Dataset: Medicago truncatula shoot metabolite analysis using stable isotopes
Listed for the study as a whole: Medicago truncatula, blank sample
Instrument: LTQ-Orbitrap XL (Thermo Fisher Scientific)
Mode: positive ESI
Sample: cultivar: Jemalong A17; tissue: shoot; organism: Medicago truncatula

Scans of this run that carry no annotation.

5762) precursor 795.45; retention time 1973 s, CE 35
[282.53:5]
[309.76:5]
[423.25:11]
[435.30:14]
[441.32:7]
[453.07:18]
[471.07:21]
[550.04:5]
[577.43:8]
[607.65:5]
[619.97:5]
[633.53:11]
[639.40:6]
[652.93:8]
[653.77:7]
[662.58:5]
[665.16:14]
[693.85:7]
[712.93:8]
[723.49:7]
[731.14:14]
[735.65:8]
[751.71:12]
[759.28:67]
[768.37:5]
[776.64:10]
[777.30:100]
[787.63:13]

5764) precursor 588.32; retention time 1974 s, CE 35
[201.07:7]
[213.03:5]
[231.02:54]
[248.31:10]
[249.10:32]
[265.12:2]
[282.72:2]
[285.17:3]
[303.07:100]
[319.12:37]
[320.42:6]
[321.05:21]
[336.93:45]
[354.27:4]
[355.04:39]
[392.59:6]
[426.86:2]
[552.70:6]
[569.94:11]
[570.74:39]

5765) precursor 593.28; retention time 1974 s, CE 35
[182.42:7]
[183.04:15]
[198.11:7]
[199.09:4]
[213.13:4]
[214.13:8]
[227.07:21]
[241.11:6]
[243.06:6]
[271.18:15]
[272.14:10]
[287.09:74]
[289.18:3]
[301.86:100]
[303.14:14]
[317.07:68]
[343.31:7]
[345.25:30]
[359.29:6]
[361.20:13]
[373.28:30]
[375.38:3]
[403.25:8]
[431.17:26]
[433.40:3]
[447.34:5]
[489.22:28]
[549.55:6]

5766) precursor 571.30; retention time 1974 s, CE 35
[197.07:8]
[280.40:12]
[287.38:12]
[291.46:9]
[295.33:6]
[305.33:8]
[311.31:6]
[331.46:10]
[341.30:8]
[369.33:7]
[381.03:7]
[399.41:11]
[421.32:22]
[422.31:7]
[423.21:7]
[431.15:25]
[446.80:7]
[467.35:7]
[469.39:11]
[479.66:6]
[483.27:13]
[527.26:38]
[529.50:10]
[539.35:10]
[540.94:24]
[553.21:100]
[553.82:8]
[562.40:12]

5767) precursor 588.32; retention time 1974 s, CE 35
[200.14:6]
[223.17:7]
[231.09:56]
[232.03:29]
[249.08:54]
[277.39:6]
[303.15:100]
[304.18:71]
[311.14:9]
[319.18:30]
[320.08:44]
[320.99:7]
[323.94:9]
[336.73:37]
[337.82:25]
[339.71:7]
[354.93:49]
[356.09:18]
[393.15:7]
[433.94:12]
[543.47:7]
[545.39:25]
[553.29:13]
[554.02:7]
[556.33:6]
[570.92:82]
[571.74:99]
[573.93:8]

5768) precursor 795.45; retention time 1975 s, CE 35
[387.27:6]
[425.45:3]
[441.27:9]
[443.62:6]
[471.35:13]
[483.24:6]
[500.62:6]
[512.27:4]
[565.49:4]
[587.44:3]
[611.86:7]
[627.29:5]
[649.36:5]
[652.77:6]
[654.48:10]
[671.46:3]
[677.64:6]
[689.46:4]
[707.10:4]
[730.53:6]
[735.52:19]
[737.66:3]
[740.83:4]
[749.33:16]
[751.52:16]
[759.23:25]
[766.89:18]
[777.06:100]

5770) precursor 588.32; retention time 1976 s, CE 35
[201.12:8]
[213.08:6]
[231.00:64]
[248.98:43]
[261.16:2]
[265.11:3]
[285.20:3]
[302.59:12]
[303.24:100]
[319.16:40]
[320.30:3]
[320.91:21]
[322.57:2]
[336.90:50]
[338.81:2]
[354.93:47]
[392.77:6]
[426.83:2]
[551.96:3]
[552.92:6]
[569.26:5]
[570.30:21]
[570.94:29]

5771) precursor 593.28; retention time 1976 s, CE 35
[183.00:22]
[197.95:10]
[199.16:5]
[213.17:5]
[214.14:10]
[227.18:26]
[241.14:12]
[243.16:10]
[244.12:4]
[271.04:17]
[272.06:15]
[287.12:90]
[289.25:5]
[301.41:20]
[302.04:100]
[303.22:14]
[317.12:77]
[343.32:7]
[345.20:40]
[359.23:13]
[361.21:16]
[373.23:39]
[389.28:4]
[403.43:10]
[431.28:33]
[447.36:8]
[489.22:39]
[549.39:6]

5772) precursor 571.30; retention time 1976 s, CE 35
[192.35:7]
[237.22:8]
[253.35:7]
[264.99:9]
[296.40:6]
[305.37:8]
[323.28:9]
[335.20:11]
[343.44:8]
[349.99:10]
[409.37:9]
[411.25:7]
[421.22:16]
[431.37:20]
[439.23:7]
[441.10:13]
[448.36:8]
[473.76:12]
[483.37:20]
[485.31:15]
[504.32:9]
[527.48:42]
[535.31:8]
[539.46:26]
[548.35:9]
[552.05:6]
[553.25:100]
[561.73:12]

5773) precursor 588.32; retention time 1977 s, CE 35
[231.07:50]
[232.13:18]
[248.93:36]
[249.96:12]
[303.13:45]
[304.17:32]
[319.04:14]
[320.16:18]
[320.98:14]
[335.56:6]
[337.25:14]
[338.04:6]
[340.61:9]
[354.70:13]
[355.70:25]
[383.36:15]
[392.64:6]
[426.83:8]
[459.46:6]
[491.41:9]
[503.40:7]
[526.04:7]
[545.33:39]
[557.11:6]
[570.09:17]
[571.41:100]
[572.25:8]
[580.25:20]

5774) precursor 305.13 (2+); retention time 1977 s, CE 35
[159.00:12]
[173.28:15]
[175.14:24]
[181.15:18]
[188.43:80]
[189.13:88]
[195.13:14]
[196.23:19]
[197.03:13]
[202.38:30]
[203.21:14]
[204.22:16]
[208.43:21]
[209.22:18]
[210.01:53]
[217.25:51]
[218.14:100]
[224.15:59]
[231.01:26]
[232.12:12]
[238.77:18]
[242.94:13]
[247.13:16]
[252.95:24]
[259.09:13]
[286.56:19]
[287.33:47]
[377.18:12]

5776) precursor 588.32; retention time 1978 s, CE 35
[201.12:10]
[213.02:6]
[230.56:10]
[231.19:60]
[247.03:2]
[248.30:8]
[249.00:40]
[264.96:4]
[287.22:4]
[302.60:12]
[303.20:100]
[305.21:3]
[319.12:46]
[320.36:8]
[321.01:22]
[322.42:3]
[336.92:51]
[338.82:3]
[354.90:42]
[392.57:7]
[408.83:3]
[426.65:3]
[427.32:3]
[552.54:9]
[553.26:4]
[569.30:8]
[570.11:16]
[570.79:46]

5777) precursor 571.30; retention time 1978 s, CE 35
[209.33:10]
[267.19:13]
[305.39:13]
[317.69:15]
[323.45:12]
[341.07:12]
[395.10:14]
[405.56:10]
[421.10:10]
[431.47:14]
[438.06:21]
[465.27:13]
[473.47:9]
[482.28:10]
[483.13:11]
[494.17:16]
[498.39:19]
[509.83:13]
[525.65:19]
[527.46:26]
[528.37:11]
[529.93:20]
[535.57:12]
[543.38:15]
[549.38:10]
[552.09:25]
[553.26:100]
[554.89:13]

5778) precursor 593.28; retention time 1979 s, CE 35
[183.00:19]
[198.15:7]
[214.02:11]
[227.12:23]
[241.18:11]
[243.15:7]
[271.15:15]
[272.08:10]
[287.16:88]
[289.18:8]
[300.96:8]
[302.00:100]
[303.26:18]
[317.08:70]
[329.38:5]
[343.29:8]
[345.21:33]
[359.17:11]
[361.27:13]
[373.29:42]
[403.30:7]
[431.22:32]
[447.37:6]
[489.22:34]
[505.10:5]
[507.33:6]
[549.42:22]
[575.44:29]

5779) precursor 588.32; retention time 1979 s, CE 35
[213.18:9]
[231.02:39]
[232.00:19]
[248.94:34]
[250.02:24]
[259.37:9]
[277.22:9]
[303.14:66]
[304.22:43]
[311.53:11]
[319.06:15]
[320.04:16]
[320.91:25]
[337.04:22]
[338.00:16]
[355.02:25]
[356.03:28]
[385.28:12]
[441.46:9]
[501.14:16]
[507.87:14]
[515.26:13]
[529.39:12]
[545.44:51]
[570.40:21]
[571.35:100]
[572.02:17]
[581.20:12]

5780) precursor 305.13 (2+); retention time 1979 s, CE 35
[164.33:9]
[173.26:10]
[175.23:19]
[188.79:100]
[195.14:13]
[202.39:19]
[203.06:9]
[208.37:14]
[209.85:57]
[217.47:59]
[218.20:39]
[223.49:11]
[224.15:23]
[226.15:9]
[231.00:22]
[232.25:9]
[245.03:24]
[247.25:8]
[253.08:22]
[259.15:16]
[263.16:9]
[268.23:10]
[269.35:28]
[275.32:10]
[286.75:33]
[287.40:93]
[290.43:9]
[296.25:15]

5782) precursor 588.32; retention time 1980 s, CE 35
[201.20:11]
[213.03:6]
[231.06:61]
[248.94:49]
[269.33:5]
[287.18:16]
[303.08:100]
[305.05:4]
[319.14:40]
[320.78:23]
[322.74:4]
[336.97:54]
[339.11:5]
[354.90:51]
[392.72:7]
[409.04:4]
[535.05:7]
[539.12:4]
[542.19:3]
[543.31:9]
[545.49:8]
[551.19:7]
[552.36:5]
[553.12:22]
[568.56:8]
[569.42:19]
[570.05:10]
[570.85:51]

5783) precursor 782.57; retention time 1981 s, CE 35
[387.22:18]
[412.54:18]
[422.84:13]
[499.43:16]
[502.53:39]
[520.62:28]
[525.27:16]
[566.67:15]
[582.38:13]
[598.69:33]
[599.49:20]
[623.73:20]
[632.98:24]
[641.38:18]
[678.53:16]
[683.56:18]
[696.54:13]
[720.94:12]
[722.45:85]
[723.42:100]
[735.73:14]
[737.96:12]
[738.82:16]
[746.35:31]
[755.25:17]
[763.75:42]
[764.43:67]
[766.29:13]

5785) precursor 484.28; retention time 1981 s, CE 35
[145.08:4]
[231.13:18]
[249.05:100]
[282.09:4]
[303.87:3]
[304.80:9]
[322.60:5]
[358.98:3]
[392.19:3]
[392.80:12]

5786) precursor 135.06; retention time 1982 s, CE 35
[87.99:5]
[88.97:100]
[107.01:4]
[117.06:12]

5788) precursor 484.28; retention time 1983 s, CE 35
[145.09:3]
[231.10:16]
[248.94:100]
[304.67:14]
[322.75:4]
[392.75:11]

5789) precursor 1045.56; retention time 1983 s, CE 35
[321.19:19]
[351.30:6]
[491.53:11]
[723.25:22]
[765.52:100]
[883.22:31]
[884.76:41]
[971.37:25]
[982.91:12]
[1014.23:26]
[1033.53:60]

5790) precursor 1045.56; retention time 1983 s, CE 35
[616.35:13]
[707.47:72]
[711.64:13]
[734.69:27]
[737.63:35]
[765.57:41]
[834.19:17]
[840.45:100]
[876.31:72]
[884.49:10]
[916.63:12]
[972.85:47]
[979.15:50]
[988.14:33]
[990.21:53]
[992.28:29]
[993.89:62]
[1002.41:84]
[1010.34:35]
[1028.03:53]

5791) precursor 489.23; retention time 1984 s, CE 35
[287.13:83]
[357.18:26]
[401.29:14]
[431.27:100]

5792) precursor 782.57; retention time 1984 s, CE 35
[255.22:9]
[291.32:10]
[455.11:10]
[502.29:47]
[504.20:9]
[520.36:47]
[524.83:16]
[598.61:10]
[606.28:13]
[620.30:19]
[622.63:11]
[632.00:7]
[634.27:8]
[639.59:8]
[641.37:31]
[644.14:9]
[661.59:13]
[696.22:10]
[719.52:8]
[722.87:77]
[723.51:100]
[725.26:18]
[732.39:17]
[737.16:13]
[737.99:13]
[738.67:22]
[741.54:28]
[764.50:19]

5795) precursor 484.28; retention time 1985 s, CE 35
[145.03:3]
[231.14:16]
[249.00:100]
[304.04:3]
[304.77:10]
[323.05:3]
[359.08:3]
[392.72:12]

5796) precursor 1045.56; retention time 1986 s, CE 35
[353.23:14]
[367.57:16]
[413.48:14]
[440.42:17]
[497.05:17]
[555.65:15]
[599.95:32]
[674.20:45]
[737.53:17]
[758.80:21]
[760.77:23]
[816.61:28]
[828.50:54]
[881.62:55]
[883.63:71]
[889.12:30]
[900.10:47]
[940.69:21]
[951.17:51]
[969.88:34]
[983.40:13]
[994.38:48]
[1000.31:16]
[1001.79:50]
[1002.76:100]
[1013.07:23]
[1014.12:29]
[1028.55:33]

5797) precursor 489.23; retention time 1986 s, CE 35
[287.14:77]
[357.23:26]
[401.24:13]
[431.31:100]

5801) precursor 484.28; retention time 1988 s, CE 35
[145.04:4]
[230.99:16]
[248.98:100]
[303.70:3]
[304.72:10]
[322.83:4]
[359.11:3]
[392.24:5]
[392.94:9]

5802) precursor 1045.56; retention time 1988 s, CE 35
[372.44:7]
[422.95:7]
[458.88:12]
[467.49:6]
[493.38:9]
[511.51:6]
[520.02:13]
[525.82:10]
[542.45:10]
[552.71:6]
[581.25:12]
[599.28:12]
[707.08:7]
[708.17:13]
[735.86:22]
[766.49:12]
[787.15:12]
[808.28:6]
[857.62:16]
[883.45:9]
[884.68:32]
[956.30:10]
[972.65:100]
[983.39:12]
[990.06:16]
[1001.79:11]
[1027.21:7]
[1028.12:18]

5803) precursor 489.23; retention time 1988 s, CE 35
[287.11:74]
[357.23:25]
[401.21:13]
[431.29:100]

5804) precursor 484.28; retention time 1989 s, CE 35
[219.77:3]
[231.02:20]
[232.04:15]
[239.31:3]
[248.99:100]
[250.07:72]
[281.11:3]
[295.42:4]
[298.33:4]
[304.73:9]
[305.50:8]
[322.53:5]
[323.39:10]
[353.38:5]
[359.57:10]
[360.31:4]
[381.36:3]
[392.30:4]
[393.34:8]
[394.03:9]
[397.24:3]
[441.29:10]
[448.90:5]
[449.65:4]
[453.26:6]
[467.06:10]
[467.79:4]
[475.89:4]

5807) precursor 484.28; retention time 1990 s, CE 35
[145.01:3]
[231.07:15]
[248.98:100]
[304.77:11]
[322.77:4]
[359.13:4]
[392.67:12]

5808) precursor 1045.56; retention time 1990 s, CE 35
[407.70:35]
[421.59:17]
[423.58:43]
[462.35:22]
[467.13:48]
[581.07:68]
[599.51:48]
[670.44:14]
[707.21:14]
[720.08:30]
[722.38:14]
[730.07:21]
[736.46:28]
[780.35:22]
[810.02:38]
[819.48:14]
[883.22:20]
[884.44:62]
[891.35:36]
[899.15:100]
[900.35:71]
[915.34:17]
[952.75:76]
[981.88:42]
[987.67:54]
[1009.62:19]
[1013.81:20]
[1026.88:26]

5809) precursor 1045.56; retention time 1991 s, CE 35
[325.29:44]
[474.32:40]
[543.20:34]
[557.48:17]
[595.15:28]
[600.84:19]
[619.95:21]
[663.14:34]
[689.51:17]
[690.34:70]
[750.51:24]
[797.84:42]
[809.35:12]
[822.24:26]
[845.26:55]
[884.37:20]
[885.24:11]
[905.78:60]
[933.51:31]
[961.72:15]
[991.84:24]
[1000.76:32]
[1003.57:34]
[1029.35:100]

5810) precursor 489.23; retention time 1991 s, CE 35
[287.11:75]
[357.23:24]
[401.37:14]
[431.27:100]

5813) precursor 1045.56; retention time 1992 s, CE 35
[489.90:14]
[512.30:9]
[581.24:24]
[669.13:30]
[681.64:24]
[702.14:11]
[718.68:11]
[719.92:11]
[728.16:17]
[753.28:12]
[763.02:9]
[778.96:11]
[836.57:15]
[867.40:12]
[881.04:20]
[883.45:9]
[884.72:9]
[898.96:100]
[899.86:30]
[969.27:18]
[972.99:21]
[974.17:51]
[981.90:25]
[1002.70:10]
[1008.49:14]
[1013.74:12]
[1025.35:12]
[1027.51:10]

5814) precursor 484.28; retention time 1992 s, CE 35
[144.93:4]
[231.09:16]
[248.89:100]
[304.73:9]
[322.82:5]
[359.20:4]
[392.64:13]

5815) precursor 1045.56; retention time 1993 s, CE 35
[311.41:77]
[412.97:56]
[416.90:100]
[423.92:17]
[653.51:92]
[695.32:49]
[738.77:29]
[817.47:75]
[821.56:58]
[879.08:51]
[885.50:69]
[957.31:22]
[984.17:70]
[993.77:71]
[998.77:87]
[1029.42:13]

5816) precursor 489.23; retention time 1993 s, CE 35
[287.11:85]
[357.14:27]
[401.24:13]
[431.33:100]
[471.41:3]

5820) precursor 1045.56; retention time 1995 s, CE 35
[296.53:19]
[322.08:46]
[481.53:37]
[582.52:100]
[651.56:51]
[664.34:22]
[667.63:99]
[671.43:61]
[685.47:7]
[719.42:20]
[732.26:66]
[735.37:27]
[737.20:35]
[821.14:53]
[867.57:14]
[889.00:31]
[901.04:53]
[975.06:28]
[988.40:24]
[1003.54:45]
[1010.55:50]
[1029.73:51]

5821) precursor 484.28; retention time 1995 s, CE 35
[145.02:5]
[231.06:21]
[248.36:11]
[249.08:100]
[281.97:3]
[284.11:3]
[304.51:15]
[322.86:8]
[341.10:2]
[358.96:6]
[391.68:2]
[392.76:14]
[466.19:4]

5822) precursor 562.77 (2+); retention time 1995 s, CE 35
[270.20:4]
[338.48:5]
[345.35:5]
[358.39:4]
[379.37:6]
[393.32:4]
[413.42:3]
[421.38:17]
[446.43:9]
[460.65:3]
[480.15:5]
[481.55:5]
[482.66:26]
[498.77:10]
[501.45:8]
[502.55:5]
[516.33:5]
[517.36:6]
[519.25:3]
[526.06:3]
[530.43:7]
[531.56:4]
[540.07:5]
[542.40:100]
[543.47:8]
[544.23:6]
[545.28:12]
[694.51:3]

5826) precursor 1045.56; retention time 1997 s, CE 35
[442.10:43]
[512.61:27]
[665.32:31]
[739.05:29]
[805.84:19]
[845.33:63]
[885.45:88]
[984.12:39]
[1002.01:27]
[1003.61:40]
[1014.71:30]
[1027.22:62]
[1030.17:100]

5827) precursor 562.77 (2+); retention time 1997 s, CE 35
[208.89:5]
[275.17:3]
[282.92:3]
[345.58:3]
[381.43:3]
[384.25:4]
[406.54:4]
[414.09:4]
[421.57:6]
[426.56:8]
[431.47:4]
[473.25:3]
[491.60:4]
[501.22:4]
[505.56:5]
[509.01:4]
[515.87:4]
[517.11:4]
[517.89:4]
[519.52:5]
[526.15:3]
[531.45:4]
[539.99:5]
[542.44:100]
[544.42:19]
[545.09:15]
[553.68:5]
[1003.29:3]

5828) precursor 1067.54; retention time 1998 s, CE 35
[331.20:8]
[415.17:6]
[427.29:7]
[445.29:15]
[489.18:11]
[507.23:61]
[845.53:4]
[921.50:13]
[947.50:6]
[965.49:35]
[991.58:100]

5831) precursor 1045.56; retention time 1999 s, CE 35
[323.10:3]
[405.28:5]
[423.44:26]
[424.45:4]
[511.41:12]
[581.30:55]
[582.30:11]
[586.97:3]
[599.11:16]
[616.78:4]
[638.68:4]
[668.76:4]
[669.40:15]
[687.14:6]
[707.02:12]
[718.70:22]
[736.96:8]
[762.97:15]
[779.11:4]
[833.30:3]
[882.88:17]
[892.01:9]
[899.06:100]
[906.91:3]
[925.04:5]
[981.97:13]
[982.63:12]
[983.35:3]

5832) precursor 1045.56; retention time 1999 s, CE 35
[405.18:14]
[416.68:37]
[723.70:100]
[737.80:53]
[885.48:60]
[927.51:34]
[995.30:55]
[1007.03:36]

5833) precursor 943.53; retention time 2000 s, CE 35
[309.13:27]
[423.43:24]
[441.31:65]
[551.47:40]
[555.63:24]
[581.43:65]
[590.35:18]
[598.67:20]
[599.44:59]
[616.95:59]
[622.41:25]
[635.43:19]
[637.91:19]
[679.22:18]
[694.49:32]
[709.61:26]
[762.98:23]
[790.34:20]
[797.03:100]
[841.58:24]
[846.64:32]
[855.53:18]
[881.60:41]
[897.19:23]
[897.87:66]
[903.86:23]
[924.28:40]
[925.52:24]

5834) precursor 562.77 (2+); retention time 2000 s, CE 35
[203.33:3]
[210.20:3]
[311.22:2]
[321.12:3]
[359.75:3]
[383.36:4]
[403.46:4]
[422.19:3]
[424.94:4]
[439.37:2]
[453.08:2]
[480.81:2]
[483.72:3]
[497.60:3]
[502.94:3]
[513.21:3]
[516.17:6]
[517.20:3]
[519.57:6]
[520.25:3]
[524.45:2]
[530.56:3]
[542.45:100]
[544.65:31]
[545.56:3]
[554.17:4]
[562.57:7]
[714.17:3]

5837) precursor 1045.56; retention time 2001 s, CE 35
[405.39:4]
[423.31:38]
[493.48:3]
[510.89:13]
[581.38:46]
[582.40:4]
[587.07:4]
[598.78:8]
[599.41:11]
[603.05:3]
[617.07:4]
[669.17:8]
[706.74:4]
[719.06:16]
[736.80:4]
[744.38:4]
[763.06:3]
[779.28:3]
[882.97:9]
[891.59:5]
[899.13:100]
[900.55:3]
[924.68:3]
[973.17:3]
[981.50:12]
[982.52:32]
[983.60:10]
[1012.88:3]
